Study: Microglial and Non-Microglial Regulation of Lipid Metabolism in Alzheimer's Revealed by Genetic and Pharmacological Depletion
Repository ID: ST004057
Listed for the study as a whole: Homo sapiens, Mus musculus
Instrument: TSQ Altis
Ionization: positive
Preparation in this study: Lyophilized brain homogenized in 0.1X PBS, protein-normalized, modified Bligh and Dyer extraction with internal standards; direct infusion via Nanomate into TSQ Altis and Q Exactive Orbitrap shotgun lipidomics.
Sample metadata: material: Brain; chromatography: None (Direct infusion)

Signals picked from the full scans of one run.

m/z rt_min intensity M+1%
691.6 6.02 2.4e5 -
610.0 6.02 2.3e5 -
619.6 6.02 2.2e5 -
951.0 6.02 2.1e5 -
650.3 6.03 3.0e5 -
701.7 6.03 2.9e5 -
706.7 6.03 2.8e5 -
704.5 6.05 2.8e5 -
685.9 6.05 2.7e5 -
688.1 6.05 2.6e5 -
868.8 6.05 2.5e5 -
655.7 6.05 2.4e5 -
993.8 6.05 2.3e5 78
771.9 6.05 2.2e5 -
971.6 6.05 2.2e5 -
908.1 6.05 2.1e5 -
974.9 6.05 2.1e5 -
885.0 6.06 2.8e5 -
628.0 6.06 2.5e5 -
728.7 6.06 2.4e5 -
608.0 6.06 1.8e5 -
662.8 6.07 3.0e5 -
746.2 6.07 3.0e5 -
642.0 6.07 2.3e5 -
998.0 6.07 1.8e5 -
955.3 6.07 1.7e5 -
878.8 6.09 2.4e5 -
702.8 6.09 2.3e5 -
858.0 6.09 1.7e5 -
874.8 6.10 2.9e5 -
614.1 6.10 2.4e5 -
885.9 6.10 2.3e5 74
991.1 6.10 2.3e5 99
988.1 6.10 2.2e5 -
985.1 6.10 2.2e5 -
968.0 6.10 1.4e5 -
845.2 6.11 2.7e5 -
865.0 6.11 2.3e5 -
628.6 6.14 2.5e5 -
702.0 6.14 2.3e5 -
995.2 6.14 2.2e5 -
633.9 6.14 2.2e5 -
969.3 6.14 2.1e5 -
826.1 6.15 3.0e5 -
917.5 6.15 2.8e5 -
981.8 6.15 2.3e5 -
611.7 6.15 2.2e5 -
986.2 6.15 2.1e5 -
627.2 6.17 3.0e5 -
676.7 6.17 2.6e5 -
970.7 6.17 2.6e5 -
863.1 6.18 2.6e5 -
623.9 6.18 2.5e5 -
933.7 6.18 2.0e5 -
974.1 6.18 2.0e5 -
985.8 6.19 3.0e5 -
645.5 6.19 2.9e5 -
610.4 6.19 2.7e5 -
703.9 6.19 2.3e5 -
627.7 6.21 2.5e5 -
876.0 6.22 2.6e5 -
937.4 6.22 2.6e5 -
923.4 6.22 2.4e5 -
906.2 6.22 2.2e5 -
908.9 6.22 2.1e5 -
975.9 6.23 2.2e5 -
648.0 6.23 2.2e5 -
980.0 6.23 1.8e5 -
731.0 6.25 2.8e5 -
699.0 6.25 2.5e5 -
650.5 6.25 2.3e5 -
759.1 6.25 2.3e5 -
719.0 6.25 2.2e5 -
984.0 6.25 2.1e5 -
991.9 6.25 2.0e5 97
685.1 6.26 2.8e5 -
866.8 6.26 2.3e5 -
686.9 6.26 2.1e5 -
698.7 6.27 2.8e5 -
846.1 6.27 2.7e5 -
626.6 6.27 2.7e5 -
689.8 6.27 2.5e5 -
635.0 6.27 2.5e5 -
963.9 6.27 2.4e5 -
677.9 6.27 2.4e5 -
643.0 6.27 2.3e5 -
891.9 6.27 2.2e5 -
656.0 6.27 2.2e5 -
989.1 6.27 2.1e5 -
683.9 6.27 2.1e5 -
905.8 6.27 1.9e5 -
910.6 6.29 2.9e5 -
650.0 6.29 2.6e5 -
954.8 6.29 2.6e5 -
640.0 6.29 2.5e5 -
996.8 6.29 2.4e5 -
676.2 6.29 2.2e5 -
718.1 6.29 2.0e5 -
978.9 6.29 2.0e5 -
885.8 6.30 2.8e5 -
893.7 6.30 2.6e5 -
714.3 6.30 2.4e5 -
935.8 6.30 2.2e5 -
994.4 6.30 2.1e5 -
659.0 6.31 2.9e5 -
704.9 6.31 2.6e5 -
873.2 6.31 2.5e5 -
659.9 6.31 2.3e5 -
956.1 6.31 2.2e5 -
646.9 6.31 2.1e5 -
962.1 6.31 1.9e5 -
609.9 6.31 1.9e5 -
924.0 6.31 1.6e5 -
883.0 6.33 2.3e5 -
990.2 6.33 1.8e5 -
957.8 6.33 1.8e5 -
628.2 6.34 2.9e5 -
898.8 6.34 2.4e5 -
975.8 6.34 2.4e5 -
715.3 6.34 2.3e5 -
671.8 6.34 2.3e5 -
949.9 6.34 2.2e5 -
700.8 6.35 2.9e5 -
610.9 6.35 2.6e5 -
665.9 6.35 2.5e5 -
668.0 6.35 2.1e5 -
761.9 6.35 1.6e5 -
713.3 6.37 2.8e5 -
934.6 6.37 2.5e5 -
903.2 6.37 2.5e5 -
978.1 6.37 2.3e5 -
960.8 6.37 2.3e5 -
878.0 6.38 2.7e5 -
685.0 6.38 2.5e5 -
916.8 6.38 2.4e5 -
614.0 6.38 2.3e5 -
973.7 6.38 2.2e5 -
939.9 6.38 2.0e5 -
664.6 6.39 2.8e5 -
675.8 6.39 2.5e5 -
952.9 6.39 2.3e5 -
866.0 6.39 2.3e5 -
909.2 6.39 2.3e5 -
920.2 6.41 2.3e5 -
970.9 6.41 2.2e5 -
994.1 6.41 1.9e5 66
639.7 6.42 2.9e5 -
697.0 6.42 2.4e5 -
983.3 6.42 2.2e5 -
759.7 6.43 2.9e5 -
857.1 6.43 2.6e5 -
959.5 6.43 2.5e5 -
958.7 6.43 2.5e5 -
601.8 6.43 2.3e5 -
645.8 6.43 2.3e5 -
889.9 6.43 2.2e5 -
970.0 6.43 2.2e5 -
702.3 6.45 2.5e5 -
908.7 6.45 2.4e5 -
727.8 6.45 1.8e5 -
660.5 6.46 2.7e5 -
690.7 6.46 2.5e5 -
904.2 6.46 2.4e5 -
997.2 6.46 2.3e5 -
941.8 6.46 1.7e5 -
901.2 6.47 2.5e5 -
981.9 6.47 2.3e5 -
715.2 6.47 2.2e5 -
634.5 6.49 2.1e5 -
943.9 6.50 2.9e5 -
757.2 6.50 2.6e5 -
626.7 6.50 2.4e5 -
911.8 6.51 2.6e5 -
716.3 6.51 2.3e5 -
887.0 6.51 2.2e5 -
957.1 6.51 2.1e5 -
937.7 6.53 2.5e5 -
858.9 6.53 2.3e5 -
980.9 6.53 1.9e5 -
965.5 6.54 2.7e5 -
608.0 6.54 2.3e5 -
649.8 6.54 2.3e5 -
983.6 6.54 2.2e5 -
893.8 6.54 2.0e5 -
635.0 6.55 2.9e5 -
649.0 6.55 2.8e5 -
918.5 6.55 2.7e5 -
879.2 6.55 2.7e5 -
624.6 6.55 2.6e5 -
855.8 6.55 2.3e5 -
617.0 6.55 2.2e5 -
999.6 6.55 1.2e5 -
992.3 6.57 2.4e5 -
786.0 6.57 2.4e5 -
865.1 6.57 2.2e5 -
632.0 6.58 2.8e5 -
961.3 6.58 2.7e5 -
610.6 6.58 2.6e5 -
727.7 6.58 2.3e5 -
905.0 6.58 2.0e5 -
672.7 6.58 1.7e5 -
966.8 6.58 1.3e5 -
924.7 6.59 2.5e5 -
717.7 6.59 1.6e5 -
691.6 6.61 2.7e5 -
704.8 6.61 2.6e5 -
658.8 6.61 2.5e5 -
629.9 6.61 2.3e5 -
968.8 6.61 1.7e5 -
660.2 6.62 2.4e5 -
988.8 6.62 2.4e5 -
904.1 6.62 2.1e5 -
991.5 6.62 1.7e5 -
745.9 6.63 2.6e5 -
984.8 6.63 2.3e5 -
743.8 6.63 2.3e5 -
625.5 6.63 2.0e5 -
900.1 6.65 2.9e5 82
709.0 6.65 2.7e5 -
647.1 6.65 2.6e5 -
926.1 6.65 2.3e5 -
699.1 6.66 2.0e5 -
980.6 6.67 3.0e5 61
857.8 6.67 2.5e5 -
633.8 6.67 2.5e5 -
919.0 6.67 2.4e5 -
661.9 6.67 2.3e5 -
959.9 6.67 1.8e5 -
721.1 6.69 2.8e5 -
677.5 6.69 2.5e5 -
676.3 6.69 2.5e5 -
657.8 6.69 2.3e5 -
973.3 6.69 2.2e5 -
939.0 6.69 2.1e5 -
982.5 6.70 2.8e5 -
987.5 6.70 2.7e5 -
667.9 6.70 2.5e5 -
974.1 6.70 2.4e5 -
704.0 6.70 2.3e5 -
675.0 6.70 2.2e5 -
687.9 6.71 2.7e5 -
902.0 6.71 2.6e5 -
620.9 6.71 2.6e5 -
967.4 6.71 2.3e5 -
892.7 6.73 2.9e5 -
935.1 6.73 2.2e5 -
981.0 6.73 1.6e5 -
915.3 6.74 2.1e5 -
673.7 6.74 2.1e5 -
945.1 6.74 2.0e5 -
970.8 6.74 1.9e5 -
677.7 6.74 1.9e5 -
732.0 6.74 1.6e5 -
938.6 6.75 2.7e5 -
716.4 6.75 2.5e5 -
672.9 6.75 2.4e5 -
972.9 6.75 2.2e5 -
825.9 6.75 2.2e5 -
933.1 6.75 2.0e5 -
664.3 6.77 2.6e5 -
952.7 6.77 2.4e5 -
928.1 6.78 2.8e5 -
893.7 6.78 2.5e5 -
656.0 6.78 2.2e5 -
934.0 6.78 2.0e5 -
845.0 6.78 2.0e5 -
908.0 6.78 1.6e5 -
951.9 6.78 1.3e5 -
870.7 6.79 2.8e5 -
630.8 6.79 2.8e5 -
734.8 6.79 2.7e5 -
645.7 6.79 2.6e5 -
604.1 6.79 2.6e5 -
903.3 6.79 2.4e5 -
901.2 6.79 2.3e5 -
853.9 6.81 3.0e5 -
629.8 6.81 2.2e5 -
678.1 6.81 2.1e5 -
689.0 6.81 2.0e5 -
979.9 6.81 1.7e5 -
896.0 6.82 2.7e5 -
610.9 6.82 2.6e5 -
872.0 6.82 2.5e5 -
907.1 6.82 2.0e5 -
857.1 6.85 2.7e5 -
937.5 6.85 2.7e5 -
975.6 6.85 2.5e5 -
622.7 6.87 2.8e5 -
898.8 6.87 2.0e5 -
998.1 6.87 1.8e5 -
986.8 6.87 1.6e5 -
729.2 6.89 2.4e5 -
659.8 6.89 2.2e5 -
602.0 6.90 2.0e5 -
926.1 6.90 1.5e5 -
954.8 6.91 2.3e5 -
910.9 6.91 1.8e5 -
885.1 6.93 2.0e5 -
994.6 6.93 1.8e5 -
